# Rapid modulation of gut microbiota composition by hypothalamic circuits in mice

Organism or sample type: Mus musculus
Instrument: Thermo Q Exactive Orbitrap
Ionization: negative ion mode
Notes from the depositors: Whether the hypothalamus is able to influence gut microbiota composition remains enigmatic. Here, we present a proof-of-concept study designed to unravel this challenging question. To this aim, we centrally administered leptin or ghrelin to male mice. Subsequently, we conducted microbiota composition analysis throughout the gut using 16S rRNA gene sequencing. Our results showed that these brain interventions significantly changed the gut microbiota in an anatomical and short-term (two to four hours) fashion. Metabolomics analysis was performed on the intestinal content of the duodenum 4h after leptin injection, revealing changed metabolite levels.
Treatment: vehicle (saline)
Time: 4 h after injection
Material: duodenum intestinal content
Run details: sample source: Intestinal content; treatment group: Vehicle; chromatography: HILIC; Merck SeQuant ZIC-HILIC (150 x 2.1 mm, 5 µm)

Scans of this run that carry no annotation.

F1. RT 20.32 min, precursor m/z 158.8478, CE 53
peak_mz	Intensity (%)
52.758	31
59.014	38
104.647	41
108.183	38
142.206	39
146.494	40
158.848	100

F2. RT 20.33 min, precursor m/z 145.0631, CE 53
peak_mz	Intensity (%)
85.928	55
91.992	100
102.187	67
103.290	53
121.934	57

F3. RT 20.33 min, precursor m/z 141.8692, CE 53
peak_mz	Intensity (%)
72.911	96
91.990	100
93.980	85
118.073	100

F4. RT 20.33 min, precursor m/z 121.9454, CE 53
peak_mz	Intensity (%)
57.015	15
61.988	100
89.008	18
91.989	19
94.031	21

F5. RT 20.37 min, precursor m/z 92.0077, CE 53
peak_mz	Intensity (%)
57.174	93
74.754	100

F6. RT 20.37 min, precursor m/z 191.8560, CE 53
peak_mz	Intensity (%)
61.988	100
71.962	4
145.863	20
163.875	7

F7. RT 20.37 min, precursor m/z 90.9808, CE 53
peak_mz	Intensity (%)
50.032	78
54.909	77
60.079	77
64.887	75
68.023	94
68.908	100
74.077	79
78.000	75
78.076	74
79.986	83
80.873	75
83.004	75
83.974	81
87.884	87

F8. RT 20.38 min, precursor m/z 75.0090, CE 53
peak_mz	Intensity (%)
50.340	10
52.855	9
53.454	9
62.551	10
64.869	11
75.009	100

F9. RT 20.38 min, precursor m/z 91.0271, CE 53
peak_mz	Intensity (%)
71.391	100
80.404	86
83.857	96

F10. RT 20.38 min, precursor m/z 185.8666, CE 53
peak_mz	Intensity (%)
57.976	40
61.988	100
75.027	19
91.990	23
139.874	69
157.885	41
167.872	21
179.134	23

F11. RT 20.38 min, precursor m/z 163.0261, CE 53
peak_mz	Intensity (%)
61.988	100
67.891	36
74.745	37

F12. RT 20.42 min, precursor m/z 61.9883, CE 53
peak_mz	Intensity (%)
61.988	100

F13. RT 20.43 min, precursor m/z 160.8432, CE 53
peak_mz	Intensity (%)
65.894	2
70.047	3
106.119	3
160.843	100

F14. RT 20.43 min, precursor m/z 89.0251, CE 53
peak_mz	Intensity (%)
61.210	2
62.201	2
71.014	2
87.009	2
89.025	100

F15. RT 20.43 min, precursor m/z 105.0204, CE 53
peak_mz	Intensity (%)
59.014	100
76.957	13
91.991	18
97.019	14

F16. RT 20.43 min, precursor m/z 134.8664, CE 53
peak_mz	Intensity (%)
65.015	46
66.010	22
89.025	33
92.026	100
109.845	11
134.867	82

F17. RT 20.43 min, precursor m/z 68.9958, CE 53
peak_mz	Intensity (%)
56.186	82
56.673	100

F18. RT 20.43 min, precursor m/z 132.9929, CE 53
peak_mz	Intensity (%)
57.424	24
68.996	100
78.855	28
82.623	29
82.693	26
84.870	27
118.470	30

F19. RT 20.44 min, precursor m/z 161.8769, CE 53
peak_mz	Intensity (%)
50.976	42
91.989	100
91.995	92
143.866	65
161.877	57

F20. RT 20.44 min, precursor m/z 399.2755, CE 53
peak_mz	Intensity (%)
65.554	100
72.789	80
78.937	73
93.345	82
96.005	95
138.457	83
301.642	95

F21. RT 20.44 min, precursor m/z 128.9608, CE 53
peak_mz	Intensity (%)
66.072	14
84.944	100
91.994	18
95.099	16

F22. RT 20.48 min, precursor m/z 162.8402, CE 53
peak_mz	Intensity (%)
61.988	9
91.991	4
96.095	3
162.840	100

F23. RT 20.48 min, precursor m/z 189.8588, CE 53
peak_mz	Intensity (%)
61.988	100
91.985	3
106.099	3
143.867	65
161.877	45
189.859	7

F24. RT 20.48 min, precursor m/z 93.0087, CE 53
peak_mz	Intensity (%)
74.269	87
75.874	88
80.238	79
84.901	100
89.609	95

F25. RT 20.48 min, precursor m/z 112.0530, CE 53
peak_mz	Intensity (%)
50.871	3
52.290	4
56.744	3
58.931	4
59.272	3
60.385	4
62.211	4
63.701	3
67.370	4
75.539	4
80.364	3
91.991	5
112.053	100

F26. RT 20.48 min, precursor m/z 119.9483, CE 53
peak_mz	Intensity (%)
61.988	100
74.921	9
88.873	10
91.989	10

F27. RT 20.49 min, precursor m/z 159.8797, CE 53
peak_mz	Intensity (%)
59.977	28
61.988	82
91.988	40
91.993	58
141.869	100
159.880	62

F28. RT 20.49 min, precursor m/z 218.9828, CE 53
peak_mz	Intensity (%)
68.996	91
89.025	100
142.967	86
154.948	97

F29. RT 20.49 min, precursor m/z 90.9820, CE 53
peak_mz	Intensity (%)
53.257	80
59.888	90
60.460	91
66.756	86
80.589	100
81.341	87
86.520	84

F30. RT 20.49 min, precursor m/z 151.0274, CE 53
peak_mz	Intensity (%)
51.532	57
54.515	61
55.233	60
74.861	61
80.240	58
108.021	100
146.372	80
151.028	77

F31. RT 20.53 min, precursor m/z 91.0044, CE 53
peak_mz	Intensity (%)
50.706	83
54.076	97
59.603	88
60.093	83
72.265	100

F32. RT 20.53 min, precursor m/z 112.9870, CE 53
peak_mz	Intensity (%)
68.996	100
112.987	4

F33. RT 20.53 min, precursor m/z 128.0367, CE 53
peak_mz	Intensity (%)
60.608	9
63.439	10
73.317	8
80.965	9
91.992	15
104.741	9
128.037	100

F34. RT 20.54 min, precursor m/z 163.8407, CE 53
peak_mz	Intensity (%)
65.009	43
91.993	56
108.939	100
136.934	85
147.100	57

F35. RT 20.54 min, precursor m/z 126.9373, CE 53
peak_mz	Intensity (%)
59.053	12
82.947	100

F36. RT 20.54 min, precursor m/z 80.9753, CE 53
peak_mz	Intensity (%)
60.696	74
73.923	100

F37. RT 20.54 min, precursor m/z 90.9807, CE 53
peak_mz	Intensity (%)
51.818	69
57.865	74
71.671	100
72.565	80

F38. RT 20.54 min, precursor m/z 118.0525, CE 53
peak_mz	Intensity (%)
67.906	46
74.025	67
75.941	58
91.990	100
98.019	52
104.052	56

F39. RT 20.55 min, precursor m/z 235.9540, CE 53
peak_mz	Intensity (%)
61.988	100
86.059	6
91.991	13
162.893	6

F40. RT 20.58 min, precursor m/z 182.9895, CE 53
peak_mz	Intensity (%)
68.996	100
112.987	23

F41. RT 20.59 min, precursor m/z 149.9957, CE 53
peak_mz	Intensity (%)
57.593	93
59.248	81
65.999	93
67.536	88
110.478	100

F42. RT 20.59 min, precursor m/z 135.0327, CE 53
peak_mz	Intensity (%)
65.015	40
66.010	22
76.041	11
89.025	50
91.988	11
91.993	12
92.026	100
95.095	12
135.033	70

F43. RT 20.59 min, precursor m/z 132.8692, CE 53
peak_mz	Intensity (%)
50.785	16
68.996	46
70.797	16
71.014	17
125.585	21
132.870	100

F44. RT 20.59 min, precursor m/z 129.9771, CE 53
peak_mz	Intensity (%)
53.980	4
54.067	4
61.988	100
106.134	5

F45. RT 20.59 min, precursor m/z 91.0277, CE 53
peak_mz	Intensity (%)
59.628	80
72.286	89
76.367	83
89.044	100

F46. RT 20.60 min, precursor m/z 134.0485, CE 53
peak_mz	Intensity (%)
91.040	13
91.992	16
107.038	48
116.941	18
134.049	100

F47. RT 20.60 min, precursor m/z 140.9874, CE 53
peak_mz	Intensity (%)
53.377	65
69.305	100
78.409	73
81.637	82
83.929	76
84.102	85
86.723	85
89.652	76
137.416	87

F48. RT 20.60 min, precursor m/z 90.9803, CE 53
peak_mz	Intensity (%)
50.475	79
51.074	77
52.336	85
56.077	82
63.259	89
72.971	100
75.640	95
82.437	98

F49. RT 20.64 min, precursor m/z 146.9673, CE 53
peak_mz	Intensity (%)
61.988	100

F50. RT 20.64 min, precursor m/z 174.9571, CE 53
peak_mz	Intensity (%)
55.959	3
61.988	3
90.972	49
91.993	7
118.968	100
137.018	4
146.963	64
174.957	5

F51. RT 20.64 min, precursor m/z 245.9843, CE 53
peak_mz	Intensity (%)
61.988	100
69.501	2
91.991	2

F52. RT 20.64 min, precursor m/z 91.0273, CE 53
peak_mz	Intensity (%)
53.489	88
80.367	100

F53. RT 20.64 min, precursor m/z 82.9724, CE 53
peak_mz	Intensity (%)
60.759	89
61.251	88
64.760	100

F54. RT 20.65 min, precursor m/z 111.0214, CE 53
peak_mz	Intensity (%)
78.960	53
79.024	60
82.999	59
91.988	72
91.993	79
111.022	100

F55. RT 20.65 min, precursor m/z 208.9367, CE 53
peak_mz	Intensity (%)
61.988	100
80.904	9
125.048	11
203.032	10

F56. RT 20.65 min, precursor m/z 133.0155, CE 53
peak_mz	Intensity (%)
68.996	100
71.014	38
91.991	34
98.993	30
115.006	40
117.084	28

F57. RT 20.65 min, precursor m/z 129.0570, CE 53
peak_mz	Intensity (%)
84.944	100
91.992	25
92.097	22
123.134	23

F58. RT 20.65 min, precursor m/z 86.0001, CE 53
peak_mz	Intensity (%)
55.415	27
86.000	100

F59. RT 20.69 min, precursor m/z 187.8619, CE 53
peak_mz	Intensity (%)
61.988	100
141.869	65
159.880	40
187.863	6

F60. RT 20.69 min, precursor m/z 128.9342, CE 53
peak_mz	Intensity (%)
56.282	16
56.367	19
63.759	19
64.760	17
73.640	19
80.237	25
84.944	100
86.724	28
116.577	25
122.007	21
